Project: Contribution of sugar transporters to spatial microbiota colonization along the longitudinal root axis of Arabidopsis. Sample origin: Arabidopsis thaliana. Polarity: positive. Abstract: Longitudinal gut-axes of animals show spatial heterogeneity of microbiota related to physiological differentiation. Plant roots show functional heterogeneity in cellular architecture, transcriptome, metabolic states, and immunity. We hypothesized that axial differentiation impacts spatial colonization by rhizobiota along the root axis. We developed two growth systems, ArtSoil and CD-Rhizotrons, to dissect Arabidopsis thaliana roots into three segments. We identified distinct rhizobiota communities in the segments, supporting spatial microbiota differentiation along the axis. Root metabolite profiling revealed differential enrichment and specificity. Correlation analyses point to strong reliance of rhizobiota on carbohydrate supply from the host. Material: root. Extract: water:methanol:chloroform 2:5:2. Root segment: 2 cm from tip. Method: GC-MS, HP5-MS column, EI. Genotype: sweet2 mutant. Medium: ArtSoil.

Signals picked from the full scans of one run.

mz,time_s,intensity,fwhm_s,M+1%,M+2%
185.0,772,1.9e3,3,-,-
186.0,772,1.8e3,2,-,-
201.0,772,1.6e3,1,-,-
220.0,772,3.9e3,2,-,-
181.0,774,2.1e3,2,-,-
255.1,774,1.8e3,2,-,-
199.1,774,1.4e4,1,22,7
166.0,774,3.0e3,2,-,-
224.0,774,2.1e3,2,-,-
128.0,774,4.6e3,3,-,-
232.0,774,1.7e3,2,-,-
261.1,775,3.4e3,2,27,-
205.0,775,2.3e3,2,-,-
203.1,775,2.1e3,2,-,-
221.1,775,8.5e3,2,20,8
306.1,775,3.3e3,2,-,-
165.0,775,3.2e3,2,-,-
288.0,775,2.3e3,2,-,-
171.0,775,2.2e3,2,-,-
129.0,775,9.5e3,2,-,-
145.1,775,3.8e3,2,-,-
89.0,775,2.6e3,3,-,-
219.0,775,2.0e3,2,-,-
275.1,775,1.0e4,2,24,-
272.1,775,2.0e3,2,-,-
244.1,775,1.9e3,2,-,-
307.1,775,1.7e3,2,-,-
96.0,777,2.5e3,3,-,-
348.1,777,1.6e3,2,-,-
231.1,777,4.6e3,2,-,-
123.1,778,4.2e3,2,-,-
180.2,778,3.3e3,2,-,-
82.1,778,2.9e3,2,-,-
81.0,778,2.7e3,2,-,-
66.9,778,2.5e3,7,-,-
165.0,778,1.8e3,2,-,-
189.0,778,9.6e3,2,24,-
321.1,778,8.2e3,2,36,17
84.1,778,4.5e3,2,-,-
83.1,778,4.1e3,2,-,-
161.0,778,4.0e3,2,-,-
179.1,778,3.4e3,2,-,-
111.1,778,2.9e3,2,-,-
305.1,778,2.7e3,2,-,-
274.1,778,2.6e3,2,-,-
466.1,778,2.2e3,2,35,-
293.1,778,2.1e3,2,-,-
138.0,778,2.1e3,2,-,-
125.1,778,1.8e3,2,-,-
279.0,778,1.7e3,2,-,-
394.1,778,1.6e3,2,-,-
277.1,778,1.2e4,2,-,-
137.1,778,3.6e3,2,-,-
109.0,778,2.5e3,2,-,-
95.0,778,2.2e3,3,-,-
151.0,778,2.1e3,3,-,-
245.0,778,1.8e3,3,-,-
234.0,778,1.7e3,2,-,-
233.1,778,2.1e3,2,-,-
232.0,779,2.5e3,3,-,-
345.1,779,5.0e3,1,34,20
255.1,779,4.3e3,2,-,-
309.1,779,2.6e3,2,31,22
259.0,780,2.3e3,4,-,-
319.1,780,1.6e3,2,-,-
307.1,780,2.0e3,2,-,-
319.0,781,1.7e3,2,-,-
86.0,781,2.8e3,5,-,-
100.1,781,1.4e4,2,-,-
113.0,781,5.2e3,2,-,-
114.0,781,3.6e3,2,-,-
272.1,782,1.8e3,2,-,-
191.1,782,1.4e4,2,20,13
129.0,782,1.2e4,2,-,-
189.0,782,9.8e3,2,22,-
243.1,782,4.8e3,2,-,-
143.0,782,4.4e3,2,-,-
101.0,782,3.4e3,3,-,-
161.0,782,3.1e3,2,-,-
142.0,782,2.1e3,2,-,-
231.1,782,1.7e3,2,-,-
177.0,782,1.6e3,1,-,-
244.1,782,1.6e3,3,-,-
171.0,782,2.2e3,2,-,-
317.1,782,2.1e3,2,-,-
260.1,783,3.7e3,2,-,-
242.2,784,9.4e3,2,-,-
70.0,784,3.5e3,3,-,-
157.0,784,3.1e3,4,-,-
174.0,784,1.6e3,3,-,-
221.0,784,1.1e4,2,27,16
207.0,784,6.1e3,2,25,15
281.0,784,4.0e3,1,27,24
369.1,784,1.8e3,2,-,-
295.1,785,4.9e3,2,-,-
341.0,785,2.2e3,2,35,26
296.0,785,1.7e3,1,-,-
217.1,786,5.6e3,2,-,-
173.0,786,2.3e3,2,-,-
197.1,788,3.8e3,3,25,-
